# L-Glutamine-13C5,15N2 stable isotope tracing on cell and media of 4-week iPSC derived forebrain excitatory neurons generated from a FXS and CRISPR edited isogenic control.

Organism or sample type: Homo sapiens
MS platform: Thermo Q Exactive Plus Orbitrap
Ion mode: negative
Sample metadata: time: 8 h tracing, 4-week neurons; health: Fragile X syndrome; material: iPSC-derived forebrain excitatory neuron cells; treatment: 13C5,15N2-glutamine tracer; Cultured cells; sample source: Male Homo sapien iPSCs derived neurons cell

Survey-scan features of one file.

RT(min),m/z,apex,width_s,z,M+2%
0.18,131.035,4.7e5,9,1,-
0.18,105.045,4.7e5,9,-,-
0.25,91.029,3.6e5,4,-,-
0.25,131.035,1.8e5,4,-,-
0.30,136.050,8.9e4,4,-,-
0.35,76.969,3.5e5,9,-,-
0.35,114.933,8.5e4,39,-,-
0.42,136.050,1.1e5,7,-,-
0.42,114.018,7.1e4,9,-,-
0.45,115.075,3.3e5,7,-,-
0.59,112.050,3.9e5,48,-,-
0.59,131.035,2.9e5,4,-,-
0.59,133.040,8.3e4,10,-,-
0.59,225.089,7.3e4,7,-,-
0.59,212.094,6.6e4,12,-,-
0.62,76.969,3.5e5,20,-,-
0.62,136.050,2.4e5,6,-,-
0.62,186.078,2.0e5,10,-,-
0.62,146.071,1.4e5,12,-,-
0.62,144.056,1.3e5,9,-,-
0.62,172.062,1.1e5,10,-,-
0.62,187.062,8.8e4,10,-,-
0.62,165.077,8.4e4,12,-,-
0.64,82.028,3.9e5,12,-,-
0.64,120.056,3.5e5,12,-,-
0.64,121.051,3.2e5,12,-,-
0.64,134.035,3.0e5,10,-,-
0.64,118.040,2.9e5,9,-,-
0.64,112.984,2.9e5,9,-,-
0.64,131.034,2.9e5,16,-,-
0.64,150.066,2.7e5,12,-,-
0.64,157.051,2.7e5,9,-,-
0.64,130.040,2.7e5,9,-,-
0.64,92.024,2.6e5,10,-,-
0.64,133.051,2.4e5,12,-,-
0.64,107.024,2.1e5,10,-,-
0.64,126.935,2.1e5,35,-,-
0.64,159.067,2.0e5,10,-,-
0.64,147.067,1.8e5,9,-,-
0.64,110.035,1.5e5,12,-,-
0.64,175.062,1.4e5,10,-,-
0.64,198.078,1.2e5,10,-,-
0.64,189.077,1.2e5,12,-,-
0.64,177.077,1.1e5,10,-,-
0.64,108.019,1.1e5,10,-,-
0.64,173.082,1.0e5,9,-,-
0.64,173.046,9.8e4,9,-,-
0.64,108.055,9.7e4,12,-,-
0.64,96.055,9.4e4,12,-,-
0.64,161.082,8.2e4,9,-,-
0.64,119.024,7.9e4,9,-,-
0.64,146.035,7.9e4,12,-,-
0.64,138.030,7.1e4,10,-,-
0.64,184.062,6.4e4,7,-,-
0.64,164.082,6.3e4,10,-,-
0.64,190.073,6.3e4,7,-,-
0.64,164.046,5.9e4,10,-,-
0.64,150.030,5.8e4,9,-,-
0.67,113.023,3.6e5,28,-,-
0.67,115.075,3.4e5,20,-,-
0.67,148.051,2.9e5,12,-,-
0.67,105.045,2.9e5,12,-,-
0.67,171.067,2.4e5,10,-,-
0.67,98.023,2.3e5,32,-,-
0.67,162.066,1.6e5,12,-,-
0.67,149.046,9.7e4,12,-,-
0.67,202.073,7.8e4,12,-,-
0.67,119.060,7.3e4,7,-,-
0.67,160.051,7.1e4,12,-,-
0.67,210.078,6.8e4,9,-,-
0.67,183.067,6.1e4,9,-,-
0.72,112.984,2.9e5,26,-,-
0.79,93.033,4.9e5,4,1,-
0.79,136.050,9.3e4,16,-,-
0.79,114.018,5.7e4,7,-,-
0.81,180.033,6.8e4,39,-,-
0.86,76.969,3.5e5,25,-,-
0.91,93.033,4.7e5,4,-,-
1.01,93.033,4.5e5,7,-,-
1.01,115.075,3.4e5,6,-,-
1.03,145.051,1.5e5,9,-,-
1.03,136.051,1.0e5,7,-,-
1.06,114.018,5.6e4,23,-,-
1.08,115.075,3.5e5,4,-,-
1.13,113.023,3.2e5,16,-,-
1.20,136.050,7.1e4,6,-,-
1.20,312.012,6.0e4,83,-,-
1.25,93.033,4.9e5,13,-,-
1.25,76.969,3.6e5,13,-,-
1.32,93.033,4.7e5,6,-,-
1.32,118.040,2.0e5,6,-,-
1.35,91.029,4.0e5,13,-,-
1.35,112.984,2.8e5,12,-,-
1.35,84.008,2.6e5,22,-,-
1.35,92.024,2.2e5,15,-,-
1.35,126.935,2.1e5,23,-,-
1.35,150.066,2.0e5,15,-,-
1.35,136.050,2.0e5,7,-,-
1.35,98.023,2.0e5,52,-,-
1.35,133.051,1.8e5,23,-,-
1.35,74.023,1.6e5,22,-,-
1.35,108.019,9.6e4,15,-,-
1.35,187.062,8.0e4,16,-,-
1.35,108.055,7.0e4,28,-,-
1.35,152.046,6.7e4,18,-,-
1.35,164.082,6.4e4,18,-,-
1.35,116.024,6.1e4,12,-,-
1.37,144.056,1.0e5,15,-,-
1.40,145.051,4.3e5,13,1,-
1.40,120.056,3.0e5,16,-,-
1.40,118.040,2.6e5,10,-,-
1.40,130.040,2.5e5,15,-,-
1.40,105.045,2.5e5,18,-,-
1.40,134.035,2.4e5,15,-,-
1.40,171.067,2.1e5,19,-,-
1.40,157.051,2.0e5,15,-,-
1.40,159.067,1.7e5,15,-,-
1.40,186.078,1.6e5,13,-,-
1.40,147.067,1.4e5,15,-,-
1.40,146.071,1.2e5,12,-,-
1.40,175.062,1.2e5,15,-,-
1.40,198.078,1.0e5,15,-,-
1.40,189.078,9.8e4,22,-,-
1.40,177.077,9.0e4,15,-,-
1.40,160.051,8.8e4,13,-,-
1.40,149.046,8.5e4,15,-,-
1.40,173.046,7.6e4,16,-,-
1.40,146.035,7.4e4,13,-,-
1.40,133.040,7.3e4,16,-,-
1.40,161.082,6.6e4,12,-,-
1.40,202.073,6.5e4,18,-,-
1.40,172.062,6.5e4,15,-,-
1.40,183.067,6.4e4,7,-,-
1.40,190.073,6.3e4,16,-,-
1.40,184.062,5.7e4,15,-,-
1.40,210.078,5.5e4,9,-,-
1.42,134.071,6.3e4,15,-,-
1.45,76.969,3.2e5,12,-,-
1.47,96.055,6.5e4,35,-,-
1.49,93.033,4.7e5,7,-,-
1.49,113.023,3.4e5,12,1,-
1.49,112.984,2.4e5,7,-,-
1.62,93.033,4.5e5,7,-,-
1.62,82.945,5.5e4,128,-,-
1.64,115.075,3.2e5,9,-,-
1.66,126.935,2.2e5,16,-,-
1.74,76.969,3.5e5,18,-,-
1.74,113.023,3.5e5,13,-,-
1.74,87.007,1.6e5,82,-,-
1.76,93.033,5.0e5,7,-,-
1.79,132.056,3.0e5,13,-,-
1.79,126.935,2.0e5,10,-,-
1.81,115.075,3.6e5,9,-,-
1.86,113.023,3.4e5,10,1,-
1.88,321.211,2.3e5,8,1,-
1.88,91.029,2.0e5,10,-,-
1.88,136.051,9.2e4,20,-,-
1.89,305.141,6.6e4,8,-,-
1.91,112.050,4.1e5,204,-,-
1.91,76.969,3.2e5,7,-,-
1.91,279.164,1.2e5,9,1,4
1.91,313.165,6.6e4,12,1,-
1.91,309.174,7.2e4,10,1,-
1.93,297.047,5.1e5,15,-,-
1.93,83.024,5.1e5,23,-,-
1.93,115.075,3.7e5,6,-,-
1.93,240.058,3.1e5,12,1,6
1.93,116.927,2.4e5,9,-,-
1.93,299.044,7.3e4,12,-,-
1.93,74.989,6.1e4,7,-,-
1.93,93.000,5.9e4,20,-,-
1.96,149.009,3.4e5,14,-,-
1.96,166.040,3.2e5,13,-,-
1.96,371.066,1.0e5,10,1,-
1.96,447.135,4.8e5,9,1,-
1.96,241.056,2.2e5,14,-,-
1.96,224.027,1.7e5,16,1,-
1.96,315.075,1.4e5,13,1,4
1.98,112.984,2.8e5,31,-,-
1.98,248.080,2.4e5,12,-,-
1.98,314.078,2.0e5,12,-,-
1.98,298.046,8.4e4,14,-,-
1.98,240.064,6.1e4,13,-,-
1.98,252.073,3.4e5,8,1,-
1.98,269.131,5.8e4,7,1,-
2.00,374.245,4.8e5,9,1,3
2.00,268.069,9.8e4,8,-,-
2.00,162.048,6.0e4,52,-,-
2.03,200.173,6.1e4,20,-,-
2.05,197.154,6.2e4,10,-,-
2.06,269.140,3.0e5,9,1,-
2.06,265.108,1.2e5,10,1,-
2.08,116.927,2.1e5,7,-,-
2.08,387.100,1.2e5,7,1,-
2.10,115.075,3.7e5,9,-,-
2.10,84.008,2.8e5,17,-,-
2.10,211.134,1.8e5,10,-,-
2.10,185.154,1.6e5,20,-,-
2.10,731.245,1.6e5,7,-,-
2.10,117.033,8.1e4,6,-,-
